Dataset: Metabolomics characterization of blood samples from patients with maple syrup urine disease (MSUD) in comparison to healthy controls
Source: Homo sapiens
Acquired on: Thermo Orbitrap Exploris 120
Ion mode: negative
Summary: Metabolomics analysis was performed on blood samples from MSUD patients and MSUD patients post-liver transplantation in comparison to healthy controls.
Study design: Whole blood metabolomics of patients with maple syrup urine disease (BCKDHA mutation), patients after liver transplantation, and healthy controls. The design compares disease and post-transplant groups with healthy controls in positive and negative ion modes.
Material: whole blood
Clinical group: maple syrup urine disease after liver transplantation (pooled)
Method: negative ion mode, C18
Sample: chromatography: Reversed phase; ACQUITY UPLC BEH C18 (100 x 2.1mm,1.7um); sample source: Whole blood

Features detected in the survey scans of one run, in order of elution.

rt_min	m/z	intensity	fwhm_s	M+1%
3.98	161.894	1.0e5	4	-
3.98	162.893	2.5e5	1	-
3.98	166.994	1.5e5	57	-
3.99	156.895	1.6e5	28	-
3.99	200.859	1.6e5	15	-
3.99	160.038	1.6e5	2	-
4.00	159.939	3.3e5	4	-
4.00	162.893	2.7e5	3	-
4.01	117.929	1.2e5	2	-
4.01	160.893	1.8e5	14	-
4.01	158.893	9.9e4	5	-
4.01	146.035	9.5e4	8	-
4.02	204.904	5.8e4	28	-
4.03	78.919	6.3e5	5	-
4.03	159.894	1.9e5	4	-
4.03	160.038	1.6e5	2	-
4.04	161.046	1.2e5	2	-
4.04	164.896	1.2e5	27	-
4.04	161.894	1.1e5	5	-
4.05	134.895	3.0e5	2	-
4.05	147.959	1.6e5	5	-
4.06	159.939	3.2e5	3	-
4.07	78.919	6.1e5	1	-
4.07	160.038	1.7e5	12	-
4.08	80.917	6.5e5	2	-
4.08	161.046	1.3e5	2	-
4.08	240.871	5.5e4	18	-
4.08	235.974	3.8e5	12	-
4.08	162.893	2.8e5	3	-
4.08	127.001	2.1e5	2	-
4.09	160.893	1.8e5	2	-
4.10	78.919	6.0e5	3	-
4.10	134.895	3.2e5	2	-
4.10	136.892	9.7e4	2	-
4.10	159.894	1.7e5	4	-
4.11	147.959	1.7e5	5	-
4.12	161.894	1.0e5	11	-
4.12	145.965	5.8e4	1	-
4.12	177.968	5.6e4	8	-
4.12	80.917	6.4e5	4	-
4.12	162.893	2.4e5	5	-
4.13	127.001	2.4e5	28	-
4.13	160.893	1.7e5	4	-
4.13	235.974	4.8e5	3	-
4.13	114.934	6.6e4	21	-
4.14	78.919	6.3e5	4	-
4.14	159.939	3.0e5	12	-
4.14	120.032	2.8e5	3	-
4.14	161.914	9.3e4	1	-
4.15	100.934	3.4e5	5	-
4.16	147.959	1.5e5	1	-
4.16	80.002	6.2e4	12	-
4.16	136.892	1.2e5	15	-
4.17	200.859	1.5e5	9	-
4.18	80.917	6.6e5	3	-
4.18	147.959	1.5e5	2	-
4.18	160.893	1.4e5	2	-
4.18	89.024	3.5e5	2	-
4.19	235.974	6.1e5	4	-
4.19	100.934	3.3e5	3	-
4.21	235.974	7.0e5	1	-
4.21	80.917	6.4e5	2	-
4.21	120.032	2.7e5	2	-
4.21	78.919	6.3e5	4	-
4.21	89.024	3.6e5	2	-
4.21	162.893	2.1e5	2	-
4.21	160.893	1.3e5	2	-
4.21	256.846	5.1e4	35	-
4.23	89.024	3.7e5	4	-
4.23	130.944	2.8e5	3	-
4.24	201.026	2.2e5	34	-
4.25	80.917	6.4e5	2	-
4.25	217.003	2.6e5	4	-
4.25	160.893	1.2e5	13	-
4.26	120.032	2.7e5	3	-
4.27	80.917	6.4e5	1	-
4.27	78.919	6.3e5	3	-
4.27	162.893	1.7e5	2	-
4.27	100.934	3.1e5	21	-
4.28	160.038	1.6e5	3	-
4.28	187.010	5.8e4	20	-
4.29	134.895	3.9e5	12	-
4.30	146.035	9.9e4	17	-
4.31	80.917	6.3e5	2	-
4.31	89.024	3.7e5	6	-
4.31	202.987	9.7e4	6	-
4.32	78.919	6.0e5	2	-
4.32	160.038	1.7e5	5	-
4.32	134.895	2.9e5	2	-
4.33	114.934	9.0e4	11	-
4.35	217.003	5.3e5	7	-
4.36	80.917	6.6e5	3	-
4.36	119.035	5.2e4	2	-
4.36	120.032	2.9e5	5	-
4.37	147.959	1.7e5	4	-
4.38	120.032	2.7e5	1	-
4.38	162.893	1.2e5	2	-
4.38	121.030	5.8e4	5	-
4.38	80.917	6.7e5	1	-
4.38	217.003	5.7e5	1	-
